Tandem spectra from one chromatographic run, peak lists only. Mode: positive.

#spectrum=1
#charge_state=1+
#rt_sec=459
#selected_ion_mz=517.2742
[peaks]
63.009;5%
67.054;13%
69.069;8%
79.054;8%
81.069;14%
83.085;7%
91.054;9%
93.069;6%
95.085;14%
98.983;18%
105.069;9%
109.100;7%
126.021;9%
133.100;8%
155.009;10%
158.125;6%
203.188;5%
462.263;6%
517.273;100%

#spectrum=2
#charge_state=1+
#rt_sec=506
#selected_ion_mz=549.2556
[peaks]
51.968;5%
70.065;17%
70.900;5%
86.096;8%
95.085;7%
104.106;15%
109.100;7%
150.122;6%
155.009;6%
184.071;17%
191.151;6%
210.976;14%
254.981;7%
276.815;7%
287.725;7%
514.909;7%
549.255;100%

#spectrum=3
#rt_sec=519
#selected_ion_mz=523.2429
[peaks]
57.070;15%
58.065;5%
69.070;5%
70.065;9%
71.085;8%
81.069;7%
85.101;6%
86.083;4%
86.096;7%
95.085;4%
98.984;5%
104.106;7%
113.070;5%
133.101;5%
142.026;4%
155.010;5%
177.860;5%
219.223;5%
306.277;9%
316.848;5%
407.137;5%
414.243;4%
429.300;5%
457.031;4%
523.242;100%

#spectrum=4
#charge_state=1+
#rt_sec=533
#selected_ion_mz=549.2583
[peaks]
69.070;8%
72.081;7%
95.085;7%
131.071;9%
165.077;7%
192.966;7%
210.977;17%
291.294;9%
300.719;9%
409.294;8%
549.256;100%

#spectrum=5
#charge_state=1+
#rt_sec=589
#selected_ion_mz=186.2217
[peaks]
57.070;9%
74.096;6%
121.966;11%
130.159;16%
186.222;100%

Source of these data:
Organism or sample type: Mus musculus
Instrument: Q Exactive
Study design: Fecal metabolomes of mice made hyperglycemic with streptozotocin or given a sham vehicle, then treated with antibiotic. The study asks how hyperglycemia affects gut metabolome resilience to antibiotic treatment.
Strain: C57BL/6J
Method: Q Exactive
Material: feces
Title: Hyperglycemic Gut Antibiotic Resilience
